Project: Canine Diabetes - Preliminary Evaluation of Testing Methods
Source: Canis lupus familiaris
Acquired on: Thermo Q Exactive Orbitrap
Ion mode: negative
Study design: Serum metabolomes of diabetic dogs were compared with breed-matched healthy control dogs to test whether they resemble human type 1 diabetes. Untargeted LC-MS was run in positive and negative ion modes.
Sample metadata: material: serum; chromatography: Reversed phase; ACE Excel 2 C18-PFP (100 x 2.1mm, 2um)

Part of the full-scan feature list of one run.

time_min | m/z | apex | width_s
7.62 | 132.9951 | 2.9e5 | 2
7.62 | 252.1067 | 1.2e5 | 2
7.62 | 82.9715 | 1.0e5 | 34
7.62 | 97.0404 | 1.0e5 | 93
7.62 | 118.9987 | 9.9e4 | 3
7.62 | 652.2284 | 9.4e4 | 2
7.62 | 116.0503 | 5.0e5 | 2
7.62 | 243.9918 | 3.7e5 | 2
7.62 | 497.1416 | 3.2e5 | 3
7.62 | 201.0672 | 2.5e5 | 2
7.62 | 152.0466 | 2.5e5 | 10
7.62 | 263.0383 | 2.1e5 | 3
7.62 | 219.0778 | 1.8e5 | 3
7.62 | 665.1826 | 1.8e5 | 2
7.62 | 278.1058 | 1.7e5 | 2
7.62 | 251.0184 | 1.5e5 | 3
7.62 | 116.0353 | 1.4e5 | 105
7.62 | 334.0442 | 1.3e5 | 4
7.62 | 507.0977 | 1.1e5 | 3
7.62 | 129.0307 | 9.7e4 | 9
7.63 | 133.0143 | 4.5e5 | 3
7.63 | 649.2096 | 4.0e5 | 2
7.63 | 106.0409 | 3.6e5 | 102
7.63 | 122.0361 | 2.6e5 | 74
7.63 | 125.0357 | 2.4e5 | 91
7.63 | 655.2258 | 2.1e5 | 2
7.63 | 302.0340 | 1.9e5 | 2
7.63 | 494.1441 | 1.6e5 | 2
7.63 | 291.0189 | 1.5e5 | 2
7.63 | 243.0326 | 1.4e5 | 2
7.63 | 301.0596 | 1.3e5 | 2
7.63 | 225.0632 | 1.2e5 | 3
7.63 | 134.0361 | 1.1e5 | 71
7.63 | 142.0662 | 1.0e5 | 2
7.63 | 159.0932 | 1.0e5 | 2
7.63 | 124.0517 | 1.0e5 | 85
7.63 | 148.0517 | 9.6e4 | 48
7.63 | 164.0465 | 9.2e4 | 14
7.63 | 239.9975 | 8.8e4 | 2
7.63 | 165.0192 | 4.1e5 | 3
7.63 | 261.0870 | 1.1e5 | 2
7.63 | 348.1306 | 8.3e4 | 3
7.63 | 279.0986 | 2.6e5 | 2
7.63 | 181.0000 | 1.6e5 | 2
7.63 | 108.0202 | 1.2e5 | 93
7.63 | 717.1973 | 8.8e4 | 3
7.63 | 323.0418 | 8.3e4 | 3
7.64 | 261.0411 | 5.9e5 | 3
7.64 | 187.0613 | 1.4e5 | 4
7.64 | 875.2818 | 9.6e4 | 2
7.64 | 284.1251 | 3.3e5 | 2
7.64 | 175.0249 | 1.7e5 | 2
7.64 | 117.0193 | 1.1e5 | 3
7.64 | 259.1189 | 8.3e4 | 2
7.65 | 238.0755 | 4.9e5 | 2
7.65 | 339.0574 | 3.4e5 | 4
7.65 | 136.0403 | 2.1e5 | 2
7.65 | 136.0517 | 1.6e5 | 85
7.65 | 380.0600 | 1.1e5 | 2
7.65 | 275.0234 | 9.3e4 | 2
7.65 | 167.0350 | 8.3e4 | 2
7.65 | 130.0874 | 2.2e5 | 2
7.65 | 173.0930 | 2.2e5 | 2
7.65 | 97.0041 | 1.7e5 | 4
7.65 | 202.0720 | 1.6e5 | 4
7.65 | 113.0243 | 1.3e5 | 3
7.65 | 323.0118 | 1.1e5 | 3
7.65 | 270.0517 | 2.0e5 | 1
7.65 | 92.0250 | 1.5e5 | 9
7.65 | 349.0126 | 1.2e5 | 4
7.65 | 401.0278 | 1.1e5 | 2
7.65 | 93.0075 | 9.3e4 | 371
7.67 | 260.9897 | 1.5e5 | 2
7.67 | 286.0023 | 1.6e5 | 4
7.68 | 261.0073 | 1.6e5 | 3
7.69 | 256.0227 | 6.9e5 | 3
7.69 | 172.0405 | 6.3e5 | 2
7.69 | 226.0276 | 2.1e5 | 2
7.69 | 317.9931 | 2.1e5 | 3
7.69 | 324.0100 | 1.1e5 | 3
7.69 | 190.0509 | 4.2e5 | 2
7.69 | 245.9938 | 1.9e5 | 3
7.69 | 216.0301 | 1.0e5 | 3
7.70 | 291.0963 | 2.5e5 | 2
7.70 | 178.9775 | 8.9e4 | 35
7.70 | 259.1085 | 5.6e5 | 2
7.70 | 152.9786 | 2.0e5 | 89
7.71 | 138.0561 | 3.8e5 | 2
7.71 | 231.9920 | 2.5e5 | 4
7.71 | 184.0616 | 2.1e5 | 2
7.71 | 182.0459 | 2.0e5 | 2
7.71 | 92.0250 | 1.4e5 | 4
7.71 | 127.0402 | 1.2e5 | 3
7.73 | 218.9458 | 1.4e5 | 22
7.74 | 247.0280 | 9.2e4 | 3
7.74 | 249.0880 | 6.2e5 | 2
7.75 | 172.0980 | 5.4e5 | 2
7.75 | 164.9570 | 1.1e5 | 35
7.75 | 292.0861 | 2.8e5 | 2
7.75 | 293.1139 | 4.2e5 | 2
7.75 | 279.9896 | 2.5e5 | 3
7.76 | 92.0250 | 1.5e5 | 3
7.77 | 348.1120 | 1.3e5 | 2
7.77 | 198.9363 | 9.4e4 | 37
7.78 | 241.1193 | 8.5e4 | 2
7.79 | 293.1255 | 1.0e5 | 2
7.79 | 350.1278 | 8.8e4 | 2
7.79 | 146.9611 | 2.4e5 | 139
7.79 | 318.0651 | 8.7e4 | 2
7.81 | 79.9565 | 9.6e4 | 3
7.81 | 154.0510 | 8.7e4 | 2
7.81 | 199.0588 | 8.6e4 | 3
7.82 | 235.0257 | 3.3e5 | 3
7.82 | 270.0077 | 1.2e5 | 3
7.82 | 296.9959 | 1.1e5 | 3
7.82 | 224.9969 | 8.9e4 | 4
7.82 | 231.0331 | 3.1e5 | 2
7.82 | 173.0930 | 2.7e5 | 2
7.82 | 371.0981 | 1.2e5 | 2
7.82 | 130.0874 | 3.2e5 | 3
7.83 | 162.0561 | 2.5e5 | 2
7.84 | 211.0611 | 3.8e5 | 2
7.84 | 202.0721 | 3.7e5 | 3
7.84 | 327.0155 | 2.1e5 | 2
7.84 | 229.0175 | 1.3e5 | 2
7.86 | 159.0663 | 6.0e5 | 2
7.86 | 241.1194 | 1.3e5 | 2
7.86 | 92.0250 | 1.3e5 | 4
7.87 | 261.0073 | 5.2e5 | 3
7.88 | 234.9739 | 1.7e5 | 2
7.89 | 183.0662 | 1.6e5 | 2
7.92 | 274.0333 | 2.5e5 | 2
7.92 | 341.0875 | 1.5e5 | 2
7.92 | 242.0226 | 1.0e5 | 2
7.92 | 232.9145 | 9.9e4 | 27
7.92 | 276.0181 | 9.0e4 | 2
7.93 | 225.0801 | 3.8e5 | 3
7.93 | 243.1712 | 1.2e5 | 2
7.94 | 178.0509 | 4.5e5 | 2
7.94 | 275.1035 | 9.5e4 | 2
7.94 | 127.0765 | 8.9e4 | 2
7.95 | 260.0232 | 1.8e5 | 2
7.95 | 282.9892 | 1.4e5 | 2
7.95 | 263.1036 | 4.0e5 | 2
7.97 | 248.0960 | 1.4e5 | 2
7.97 | 245.0123 | 1.8e5 | 3
7.98 | 303.0809 | 3.3e5 | 2
7.98 | 230.9966 | 2.2e5 | 3
7.98 | 162.0231 | 1.6e5 | 2
7.98 | 222.0263 | 5.7e5 | 2
7.98 | 162.8392 | 5.7e5 | 24
7.99 | 329.0753 | 1.5e5 | 3
7.99 | 178.0179 | 9.8e4 | 3
7.99 | 199.0587 | 6.3e5 | 3
7.99 | 377.1463 | 2.8e5 | 2
7.99 | 421.1365 | 2.5e5 | 2
7.99 | 376.1384 | 1.7e5 | 2
7.99 | 189.0300 | 1.7e5 | 2
7.99 | 153.0557 | 1.5e5 | 2
7.99 | 319.0756 | 1.3e5 | 3
7.99 | 267.0461 | 9.3e4 | 2
7.99 | 375.1306 | 9.0e4 | 2
7.99 | 160.8421 | 6.4e5 | 10
8.00 | 435.1408 | 1.1e5 | 2
8.00 | 227.1289 | 1.3e5 | 2
8.01 | 224.0023 | 2.5e5 | 2
8.01 | 227.9972 | 1.5e5 | 3
8.01 | 303.0180 | 1.3e5 | 3
8.02 | 170.8709 | 9.3e4 | 25
8.02 | 241.1081 | 9.2e4 | 5
8.03 | 187.0070 | 7.2e5 | 3
8.03 | 92.0250 | 1.4e5 | 9
8.03 | 260.1137 | 1.2e5 | 2
8.03 | 273.0915 | 1.6e5 | 2
8.03 | 181.0506 | 1.4e5 | 2
8.03 | 297.0049 | 5.8e5 | 3
8.03 | 358.9754 | 1.3e5 | 3
8.04 | 164.0718 | 1.0e5 | 2
8.04 | 226.0874 | 1.5e5 | 2
8.04 | 293.0339 | 9.6e4 | 3
8.05 | 302.0557 | 8.9e4 | 2
8.05 | 240.0853 | 3.3e5 | 2
8.05 | 308.0761 | 1.2e5 | 2
8.05 | 130.0874 | 1.2e5 | 2
8.06 | 319.0492 | 1.0e5 | 2
8.06 | 248.9603 | 1.5e5 | 27
8.06 | 241.1195 | 1.8e5 | 2
8.07 | 260.0233 | 2.0e5 | 2
8.08 | 304.0860 | 1.5e5 | 2
8.08 | 160.0404 | 1.2e5 | 2
8.10 | 230.9967 | 3.0e5 | 3
8.10 | 226.0697 | 2.4e5 | 2
8.11 | 167.0384 | 2.8e5 | 3
8.11 | 286.0888 | 1.3e5 | 2
8.11 | 434.1911 | 8.8e4 | 1
8.11 | 431.1722 | 4.7e5 | 2
8.11 | 345.0402 | 3.5e5 | 2
8.11 | 251.0591 | 3.2e5 | 2
8.11 | 351.0570 | 2.4e5 | 2
8.11 | 261.0878 | 2.2e5 | 2
